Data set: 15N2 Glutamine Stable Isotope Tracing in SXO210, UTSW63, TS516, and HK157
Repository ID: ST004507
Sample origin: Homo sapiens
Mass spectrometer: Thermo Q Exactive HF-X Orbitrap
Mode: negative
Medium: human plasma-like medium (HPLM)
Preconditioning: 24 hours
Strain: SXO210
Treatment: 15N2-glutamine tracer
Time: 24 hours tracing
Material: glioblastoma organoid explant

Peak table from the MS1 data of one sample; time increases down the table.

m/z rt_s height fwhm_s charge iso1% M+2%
254.938 474 6.5e5 13 - - -
105.019 474 5.5e5 14 - - -
251.945 474 4.8e5 11 - - -
199.954 474 3.1e5 10 - - -
157.050 474 3.1e5 16 - - -
142.973 474 2.7e5 8 - - -
197.022 474 2.4e5 9 - - -
200.951 474 1.7e5 9 - - -
164.035 474 1.7e5 17 - - -
346.891 474 1.3e5 7 - - -
140.035 474 1.3e5 35 - - -
173.045 474 1.2e5 15 - - -
163.003 474 1.2e5 13 - - -
183.006 474 1.0e5 5 - - -
178.859 474 9.8e4 8 - - -
212.883 474 8.5e4 7 - - -
153.030 474 7.5e4 53 - - -
98.948 474 5.7e4 8 - - -
132.946 475 2.8e5 17 - - -
130.889 475 2.2e5 11 - - -
130.051 475 1.7e5 19 - - -
291.083 475 1.7e5 7 - - -
152.872 475 1.2e5 3 - - -
380.905 477 5.5e5 7 - - -
146.867 477 5.1e5 13 - - -
275.935 477 4.3e5 14 - - -
112.896 477 3.9e5 8 - - -
140.048 477 3.8e5 6 - - -
364.981 477 3.5e5 6 - - -
174.052 477 3.5e5 3 - - -
128.892 477 3.0e5 7 - - -
89.026 477 2.9e5 14 - - -
129.019 477 2.6e5 17 - - -
379.909 477 2.5e5 9 - - -
355.919 477 2.3e5 7 - - -
301.931 477 2.2e5 9 - - -
315.905 477 2.0e5 7 - - -
433.896 477 1.8e5 7 - - -
309.170 477 1.8e5 16 - - -
110.025 477 1.7e5 15 - - -
358.912 477 1.6e5 7 - - -
366.886 478 5.1e5 7 - - -
225.287 478 4.9e5 7 - - -
234.921 478 4.4e5 11 - - -
195.811 478 4.3e5 7 - - -
176.025 478 4.3e5 5 - - -
147.056 478 4.2e5 8 - - -
442.866 478 3.8e5 7 - - -
196.065 478 3.7e5 10 - - -
150.886 478 3.6e5 7 - - -
152.883 478 3.4e5 7 - - -
434.892 478 3.0e5 7 - - -
122.025 478 2.8e5 178 - - -
289.908 478 2.8e5 7 - - -
162.842 478 2.6e5 7 - - -
334.913 478 2.5e5 15 - - -
162.839 478 2.3e5 8 - - -
136.891 478 2.2e5 15 - - -
406.902 478 2.2e5 15 - - -
300.749 478 2.1e5 8 - - -
248.054 478 2.1e5 21 - - -
142.045 478 2.0e5 8 - - -
178.022 478 2.0e5 3 - - -
278.928 478 1.9e5 16 - - -
436.889 478 1.9e5 5 - - -
242.176 478 1.8e5 27 - - -
327.181 478 1.8e5 21 - - -
308.098 478 1.8e5 8 - - -
226.816 478 1.8e5 7 - - -
302.746 478 1.7e5 6 - - -
268.012 478 1.4e5 6 - - -
224.819 478 1.3e5 8 - - -
274.881 478 1.2e5 8 - - -
244.022 478 1.1e5 8 - - -
262.976 478 9.0e4 19 - - -
212.979 478 8.8e4 7 - - -
154.881 478 8.6e4 14 - - -
136.937 478 8.0e4 25 - - -
100.346 478 6.8e4 14 - - -
109.041 479 6.0e5 5 - - -
134.894 479 5.9e5 9 - - -
212.928 479 5.7e5 10 - - -
174.827 479 5.5e5 9 1 22 74
134.866 479 5.3e5 11 - - -
233.924 479 5.1e5 7 - - -
77.040 479 4.5e5 6 - - -
194.906 479 3.6e5 9 - - -
80.917 479 3.6e5 6 - - -
284.775 479 3.4e5 7 - - -
131.957 479 3.1e5 7 - - -
96.971 479 3.0e5 9 - - -
111.020 479 2.9e5 7 - - -
147.030 479 2.7e5 9 - - -
265.148 479 2.4e5 15 - - -
148.051 479 2.4e5 5 - - -
123.034 479 2.3e5 13 - - -
91.030 479 2.3e5 7 - - -
439.876 479 2.2e5 10 - - -
396.865 479 2.2e5 7 - - -
165.837 479 2.0e5 6 - - -
